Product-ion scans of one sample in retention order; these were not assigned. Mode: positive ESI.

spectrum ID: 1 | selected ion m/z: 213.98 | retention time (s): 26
# Mass	Rel. Int.
172.8667	100
196.1057	79
157.8953	34
195.0807	31
128.0076	24
172.0517	18
186.1616	18
171.1001	18
168.0295	15
153.9282	13
185.2353	13
178.1438	12
177.0613	9
182.0638	8
141.0757	7
198.1982	7
170.1166	7
169.1563	7
//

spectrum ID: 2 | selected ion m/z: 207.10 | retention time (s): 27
# Mass	Rel. Int.
188.9693	100
179.1044	40
161.0287	33
165.1131	30
163.0829	21
147.1374	17
190.0278	16
164.1368	12
138.9699	10
124.8645	7
151.0562	6
149.1715	6
97.0137	5
145.0058	5
134.8400	5
137.0204	5
106.8667	4
162.0703	4
//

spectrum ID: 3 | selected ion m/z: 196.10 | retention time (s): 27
# Mass	Rel. Int.
153.9545	100
178.0695	95
154.8543	87
167.9248	28
150.1481	27
179.0660	16
136.0981	15
137.1279	13
152.0096	12
109.9748	11
153.0185	11
160.8802	8
121.9944	8
132.0517	7
128.0573	7
165.0045	7
164.0989	7
125.1105	6
//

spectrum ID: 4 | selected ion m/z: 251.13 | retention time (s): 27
# Mass	Rel. Int.
233.0222	100
205.0848	22
206.9372	13
223.0062	11
209.9019	11
233.9673	10
209.0372	10
191.0695	10
219.0089	6
189.0593	6
232.2337	5
192.0920	5
206.1810	4
193.2408	4
//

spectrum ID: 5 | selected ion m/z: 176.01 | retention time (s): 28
# Mass	Rel. Int.
148.0103	100
157.9625	89
159.0532	62
135.0193	47
134.0963	39
130.0632	36
133.0019	29
118.0601	21
149.0488	17
116.1158	13
131.0477	13
102.0925	12
139.9151	12
161.1637	8
122.0333	7
132.1439	7
111.9688	7
160.0595	6
//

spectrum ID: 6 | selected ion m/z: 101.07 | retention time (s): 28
# Mass	Rel. Int.
82.8758	100
72.9953	16
73.9004	10
83.9578	10
54.9353	6
57.0137	6
57.9432	5
//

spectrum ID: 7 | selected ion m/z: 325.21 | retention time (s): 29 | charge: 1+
# Mass	Rel. Int.
269.1875	100
307.0863	31
268.2205	31
279.2664	8
265.2212	5
//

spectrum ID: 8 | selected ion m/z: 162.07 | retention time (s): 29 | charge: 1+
# Mass	Rel. Int.
119.9193	100
119.0067	30
134.0044	11
144.1653	11
137.9389	8
71.9314	7
106.0246	4
//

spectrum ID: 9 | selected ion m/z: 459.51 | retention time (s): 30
# Mass	Rel. Int.
417.6859	100
400.9006	82
441.3709	79
285.9505	44
395.0602	39
301.2846	38
440.7698	38
219.2372	33
402.1616	33
417.0656	31
415.1927	30
373.0656	26
390.9455	23
380.7126	23
296.3632	20
287.3567	19
362.3297	19
369.2963	15
//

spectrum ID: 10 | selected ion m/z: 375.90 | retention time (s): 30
# Mass	Rel. Int.
356.9971	100
357.9474	94
329.2706	59
181.1214	46
295.2249	43
334.7130	30
220.2355	30
297.2582	29
316.0551	27
202.2477	27
339.4037	25
257.0786	22
237.2316	21
330.8350	21
343.3126	20
317.0392	20
345.2459	20
359.2214	19
//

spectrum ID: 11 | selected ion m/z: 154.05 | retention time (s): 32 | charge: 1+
# Mass	Rel. Int.
111.8842	100
135.9725	52
125.8751	33
136.9950	13
112.9354	9
107.9123	7
132.9753	6
121.9274	5
111.0744	4
//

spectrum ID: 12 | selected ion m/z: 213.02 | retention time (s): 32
# Mass	Rel. Int.
195.0216	100
166.9284	29
177.1505	25
193.9969	24
185.0571	17
154.0394	16
196.1438	14
171.0789	13
153.0696	11
157.0824	11
168.1509	10
170.2132	10
169.0120	10
139.1006	9
98.8949	8
140.8920	7
135.0528	7
149.0587	6
//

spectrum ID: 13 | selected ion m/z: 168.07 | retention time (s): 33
# Mass	Rel. Int.
125.9340	100
149.9250	36
137.9749	11
140.0012	11
123.9447	7
97.9334	5
108.0165	5
111.9535	5
151.0887	4
//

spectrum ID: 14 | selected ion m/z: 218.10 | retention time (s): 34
# Mass	Rel. Int.
167.9931	100
199.9755	84
176.9436	59
185.9948	51
125.9200	30
176.0525	20
201.0137	20
137.9799	15
175.0357	14
171.9019	12
190.1385	10
159.0943	9
174.1871	9
157.9398	8
162.1553	5
139.8616	4
//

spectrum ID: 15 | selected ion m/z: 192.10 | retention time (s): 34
# Mass	Rel. Int.
173.9870	100
163.9629	54
150.9417	33
150.0963	30
119.0640	29
175.1838	20
145.9608	16
148.1097	10
146.8861	9
124.1039	7
132.0753	6
152.0929	6
148.8773	6
135.9800	6
120.1219	5
176.9680	4
//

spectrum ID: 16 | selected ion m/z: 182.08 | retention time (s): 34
# Mass	Rel. Int.
164.0216	100
139.9595	73
154.0318	46
138.0345	35
140.8728	34
136.0415	34
149.9628	32
164.9743	29
110.1383	15
122.0976	15
137.0385	12
99.9296	11
95.9047	9
123.0009	7
138.9508	7
126.0891	7
124.9815	6
112.0356	5
//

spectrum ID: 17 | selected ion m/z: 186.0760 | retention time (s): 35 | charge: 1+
# Mass	Rel. Int.
167.9853	100
143.9934	27
125.9760	25
142.0357	13
139.9473	9
127.0148	8
154.0153	6
137.9805	6
169.1241	5
//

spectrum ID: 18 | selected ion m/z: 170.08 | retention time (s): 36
# Mass	Rel. Int.
152.0040	100
127.9873	87
109.9656	24
110.9864	18
124.0243	18
141.9991	13
153.1006	12
125.9925	8
82.1023	6
97.9669	5
128.8786	4
//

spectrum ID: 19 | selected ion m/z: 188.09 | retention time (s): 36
# Mass	Rel. Int.
169.9966	100
125.9184	41
141.8965	27
146.0441	22
171.0175	17
160.1057	10
146.9506	9
143.9901	9
156.0088	8
110.9739	8
128.1048	7
//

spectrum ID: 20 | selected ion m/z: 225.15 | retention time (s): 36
# Mass	Rel. Int.
207.0435	100
179.1242	29
197.0076	24
184.0477	22
164.9793	18
183.0062	18
180.8878	13
193.1735	10
189.0799	9
169.0837	9
149.0333	8
180.1654	7
208.0150	7
153.0310	7
167.1485	6
166.0966	5
150.8556	5
206.0804	4
//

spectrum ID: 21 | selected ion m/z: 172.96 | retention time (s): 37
# Mass	Rel. Int.
131.8687	100
155.0502	14
//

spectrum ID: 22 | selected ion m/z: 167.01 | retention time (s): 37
# Mass	Rel. Int.
124.9894	100
125.8655	82
148.9774	73
110.9621	69
139.0447	22
150.0226	20
140.0486	13
120.9581	12
124.0281	7
137.1289	4
84.9982	4
//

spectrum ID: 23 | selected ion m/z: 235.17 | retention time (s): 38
# Mass	Rel. Int.
217.0389	100
179.0016	42
193.0886	37
207.0948	21
189.1373	20
190.9668	12
193.9521	11
218.1750	9
199.0537	9
161.1732	8
175.1439	8
152.9637	6
165.0990	5
192.1503	5
175.9427	4
173.0695	4
//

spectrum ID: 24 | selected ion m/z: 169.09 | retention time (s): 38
# Mass	Rel. Int.
150.9796	100
126.9833	43
110.9588	23
141.1383	21
109.0473	19
123.0829	16
152.0919	14
125.9867	13
113.0436	9
125.1514	9
136.9462	7
128.0252	6
142.0283	5
133.1256	5
98.8956	5
//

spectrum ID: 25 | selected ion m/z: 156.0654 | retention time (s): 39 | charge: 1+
# Mass	Rel. Int.
113.9114	100
137.9501	77
109.9036	28
127.9288	20
95.9598	10
138.8692	8
114.9043	6
112.0237	5
59.8922	5
123.9258	4
97.0422	4
//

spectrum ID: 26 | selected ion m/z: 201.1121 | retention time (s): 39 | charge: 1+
# Mass	Rel. Int.
182.9818	100
128.9581	49
159.8510	39
158.9223	18
172.9973	15
110.9382	12
183.9788	9
156.1426	8
131.0935	7
140.9339	6
165.0160	5
154.9577	5
//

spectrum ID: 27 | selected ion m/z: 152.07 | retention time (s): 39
# Mass	Rel. Int.
109.9417	100
133.8993	36
82.9388	27
124.0194	23
135.1720	18
110.9853	17
108.9004	6
95.9684	6
131.0598	5
105.9842	4
//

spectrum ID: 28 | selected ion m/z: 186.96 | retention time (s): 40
# Mass	Rel. Int.
168.9853	100
168.0581	57
124.8560	57
114.9091	46
142.8711	46
159.0952	36
144.0157	30
127.0032	29
144.9218	24
140.9554	19
154.9386	18
169.9735	17
151.0789	16
126.1416	15
140.1082	14
130.0898	11
98.9292	10
87.9536	10
//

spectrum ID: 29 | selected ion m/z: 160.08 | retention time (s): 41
# Mass	Rel. Int.
142.0150	100
128.0223	59
142.9471	51
118.1210	34
115.8664	31
131.9047	29
97.8824	25
118.8480	14
101.9715	12
69.0303	10
120.1500	9
132.9968	7
96.0410	7
55.0331	5
85.8630	5
102.8701	4
//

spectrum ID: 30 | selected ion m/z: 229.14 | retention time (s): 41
# Mass	Rel. Int.
211.0372	100
128.9423	28
146.9097	26
183.1306	15
186.9793	12
188.0446	12
193.0637	8
169.9768	8
197.0845	7
200.9186	7
212.0341	6
173.0950	6
101.0590	5
//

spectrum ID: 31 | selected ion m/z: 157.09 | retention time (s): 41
# Mass	Rel. Int.
139.0213	100
110.9561	13
128.9093	10
97.0776	10
114.9864	6
124.9710	5
112.8971	4
//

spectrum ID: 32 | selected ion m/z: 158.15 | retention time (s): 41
# Mass	Rel. Int.
116.8823	100
139.9451	44
101.9983	40
106.8834	23
115.9483	19
112.0748	12
140.9449	7
98.9093	5
130.1221	5
97.9289	5
88.0700	5
126.0587	4
//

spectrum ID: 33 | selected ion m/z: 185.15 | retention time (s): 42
# Mass	Rel. Int.
167.0509	100
149.1213	21
143.9840	19
157.0284	14
140.8723	10
143.0967	10
125.0248	8
139.0320	7
153.0283	6
96.9695	6
111.0467	6
167.9605	5
83.0195	5
//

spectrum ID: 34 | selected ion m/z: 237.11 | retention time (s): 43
# Mass	Rel. Int.
219.0250	100
195.0367	33
209.1028	32
177.0840	17
193.1307	14
191.0211	13
178.1081	12
205.0259	9
192.0684	8
195.9288	8
163.1580	7
220.1356	7
111.0582	5
167.2138	5
181.1318	5
125.1168	4
//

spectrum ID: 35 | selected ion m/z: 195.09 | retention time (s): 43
# Mass	Rel. Int.
176.9542	100
167.0549	30
153.0661	30
138.0734	29
135.0209	26
149.0182	22
178.0205	20
153.8558	12
135.9860	10
163.0212	7
136.9923	7
152.1192	6
89.0128	6
109.9650	6
151.0013	6
176.0604	6
149.8859	6
174.0827	5
//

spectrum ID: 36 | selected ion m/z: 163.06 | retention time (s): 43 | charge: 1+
# Mass	Rel. Int.
120.9625	100
144.9899	53
135.0582	34
121.9429	25
107.0777	15
117.0678	13
120.0358	11
91.0366	9
138.8932	6
119.0980	5
145.8584	4
//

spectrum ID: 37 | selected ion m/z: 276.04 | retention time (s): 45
# Mass	Rel. Int.
258.0692	100
247.2900	25
259.0954	21
230.0919	19
244.1033	17
234.9416	15
257.1521	14
218.0500	13
163.9041	13
229.1280	11
234.0624	11
231.2201	9
215.1931	8
233.0839	8
179.9663	8
247.9752	7
217.1964	7
206.2551	6
//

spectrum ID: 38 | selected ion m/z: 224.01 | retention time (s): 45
# Mass	Rel. Int.
206.0252	100
182.8270	92
205.1043	69
165.0465	43
178.0702	31
196.1562	29
180.0995	25
192.0142	24
177.0954	23
195.1463	21
163.1337	20
180.9550	18
207.1852	17
179.1422	16
182.1025	13
164.0539	13
92.9800	10
120.9318	10
//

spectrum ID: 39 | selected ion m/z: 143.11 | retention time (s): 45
# Mass	Rel. Int.
124.9567	100
97.0558	28
110.9481	17
101.8885	17
114.9252	9
101.0271	7
98.8684	6
82.9308	5
125.9466	5
97.9407	5
106.8994	4
70.9637	4
//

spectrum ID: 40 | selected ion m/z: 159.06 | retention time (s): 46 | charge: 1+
# Mass	Rel. Int.
140.9270	100
126.9656	25
112.9167	24
114.8990	22
117.8500	17
101.9630	16
130.9465	16
116.8523	8
113.9777	7
142.0898	6
82.8819	5
//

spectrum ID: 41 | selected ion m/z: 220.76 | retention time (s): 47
# Mass	Rel. Int.
203.0614	100
202.0467	43
192.0625	34
175.0309	25
178.0987	25
193.0683	25
178.9711	21
177.0250	15
204.0928	12
161.1053	11
138.9762	8
189.1522	8
164.8399	7
159.9810	7
149.9957	6
191.1463	6
173.9191	6
149.0191	5
//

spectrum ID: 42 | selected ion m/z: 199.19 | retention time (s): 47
# Mass	Rel. Int.
180.9824	100
157.9601	48
163.0894	28
153.0216	20
139.1070	14
182.0003	12
171.1002	11
120.9771	7
157.0968	6
167.0235	5
96.9809	5
83.1101	5
111.9549	5
155.0305	5
141.0611	5
129.1353	5
110.9747	5
139.9279	4
//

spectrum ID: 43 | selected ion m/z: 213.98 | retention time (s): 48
# Mass	Rel. Int.
195.9856	100
172.8696	88
158.0292	48
195.0374	41
128.0308	40
168.0727	28
197.1199	20
186.1130	19
154.0581	14
121.0793	14
155.0871	14
185.1049	14
177.0278	13
172.0273	13
140.9697	10
166.9860	10
169.1408	10
183.9442	10
//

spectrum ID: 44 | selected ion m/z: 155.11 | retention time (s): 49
# Mass	Rel. Int.
113.8804	100
136.9453	94
108.9812	50
126.9476	34
112.9588	25
95.0684	22
110.9971	19
138.0666	13
122.8985	12
98.9231	8
112.0280	8
92.9696	8
126.0323	6
118.8867	6
81.0885	6
//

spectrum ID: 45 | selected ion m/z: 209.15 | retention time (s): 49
# Mass	Rel. Int.
190.9971	100
209.1461	44
163.0678	29
166.9607	26
180.9286	23
191.9736	21
153.0288	19
149.0661	18
176.9359	13
167.9852	10
125.0376	10
139.0527	10
109.0447	9
194.1247	9
164.8613	8
173.1386	8
135.0437	7
150.0065	7
//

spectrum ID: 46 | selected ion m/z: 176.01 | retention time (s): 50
# Mass	Rel. Int.
158.1573	100
147.9914	66
129.9169	52
159.0643	49
133.8848	46
118.0704	42
134.9687	38
132.9997	27
146.9004	17
88.9880	15
96.9830	14
149.0450	8
130.9979	8
144.0300	7
119.9212	7
165.0660	6
119.0257	5
132.0357	5
//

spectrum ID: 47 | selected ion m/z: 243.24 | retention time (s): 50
# Mass	Rel. Int.
225.0699	100
198.1338	79
215.2452	32
196.9919	23
226.0382	15
210.9793	14
200.9377	10
207.2207	10
183.0575	9
212.0818	7
139.0752	6
165.1370	5
187.1175	5
155.0439	4
149.0892	4
229.1616	4
//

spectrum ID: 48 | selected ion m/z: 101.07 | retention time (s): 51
# Mass	Rel. Int.
82.8958	100
73.9979	21
72.9583	16
83.9230	6
72.0022	5
//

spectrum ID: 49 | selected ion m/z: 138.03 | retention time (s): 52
# Mass	Rel. Int.
95.8692	100
120.0370	40
109.8637	33
96.8610	30
111.1106	25
120.9065	17
82.0240	10
82.9820	5
//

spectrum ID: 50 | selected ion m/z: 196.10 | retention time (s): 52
# Mass	Rel. Int.
178.0598	100
154.8648	75
153.9950	75
179.0262	35
168.1297	30
149.9935	24
136.9200	16
151.0798	14
164.0513	14
152.0807	13
136.0735	12
161.1126	11
139.9683	11
83.8951	10
138.0697	7
110.0946	6
125.0940	6
126.0001	4
//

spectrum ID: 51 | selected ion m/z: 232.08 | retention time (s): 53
# Mass	Rel. Int.
214.0226	100
204.0162	42
167.9354	35
191.0286	32
214.9498	28
188.1359	27
200.0931	24
172.1416	24
125.9973	21
190.0550	21
173.0930	21
186.1374	19
201.0836	14
158.1087	13
195.8916	11
136.0025	10
197.0046	9
189.1958	8
//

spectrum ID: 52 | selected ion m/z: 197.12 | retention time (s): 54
# Mass	Rel. Int.
179.0167	100
154.9176	29
169.0122	15
151.1327	15
137.0203	15
141.0127	13
151.9502	12
180.0693	9
155.8794	9
161.1342	8
135.0260	6
139.0062	6
153.1703	5
165.1348	4
//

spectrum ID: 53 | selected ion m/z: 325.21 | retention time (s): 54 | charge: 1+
# Mass	Rel. Int.
269.1416	100
268.2220	26
307.0694	16
278.9456	7
280.1598	4
//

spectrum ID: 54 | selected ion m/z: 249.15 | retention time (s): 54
# Mass	Rel. Int.
231.1108	100
206.8926	32
203.0065	28
191.2101	13
221.1416	12
189.2164	12
232.1454	9
193.1632	9
205.0704	8
207.9798	8
203.9850	8
147.0331	8
175.1732	7
234.0177	7
161.1164	6
228.9056	4
185.0236	4
//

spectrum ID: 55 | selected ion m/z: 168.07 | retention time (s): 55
# Mass	Rel. Int.
125.9892	100
149.9187	45
139.9131	10
137.9186	9
151.1401	9
123.9724	7
//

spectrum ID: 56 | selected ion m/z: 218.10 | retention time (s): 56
# Mass	Rel. Int.
167.9005	100
200.0118	71
176.8920	54
185.9524	51
190.0096	25
126.0609	20
200.9442	18
176.0425	16
138.1158	16
161.9664	13
159.0947	12
172.0641	11
174.0656	11
175.2119	9
157.9599	5
173.1139	4
//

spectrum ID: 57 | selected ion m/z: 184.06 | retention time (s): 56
# Mass	Rel. Int.
142.0807	100
166.0025	60
142.9825	31
123.8819	26
151.9529	16
156.1165	11
166.8964	11
137.9485	9
125.0198	7
126.0116	5
140.0862	5
113.9400	4
//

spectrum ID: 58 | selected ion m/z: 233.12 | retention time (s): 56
# Mass	Rel. Int.
215.0463	100
191.0324	58
187.0263	42
201.1513	27
171.1034	24
216.1059	20
163.0260	18
173.0940	15
191.8598	14
205.1371	13
196.9577	12
149.0250	10
202.1628	9
145.1710	9
177.0101	8
169.1231	6
189.1970	6
204.0743	5
//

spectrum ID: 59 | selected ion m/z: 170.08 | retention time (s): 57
# Mass	Rel. Int.
151.9997	100
127.9842	77
141.9696	16
109.9766	16
110.9437	12
153.0555	8
124.0288	7
82.1034	4
//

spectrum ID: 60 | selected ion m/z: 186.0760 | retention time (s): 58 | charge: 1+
# Mass	Rel. Int.
167.9842	100
143.9958	27
125.9682	22
141.9678	14
139.9806	10
138.0856	10
157.9667	7
126.9212	6
168.9933	6
156.1466	5
114.0293	4
153.9836	4
//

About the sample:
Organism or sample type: Ircinia campana
Acquired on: 7T LTQ FT Ultra, Thermo Fisher Scientific
Run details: material: seawater dissolved organic matter extract; method: reverse phase LC, positive ESI, FT-ICR; treatment: inhalant reef water; setting: near-shore hard bottom reef
Title: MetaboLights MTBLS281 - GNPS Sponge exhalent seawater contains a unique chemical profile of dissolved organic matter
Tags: Coral reef sea water
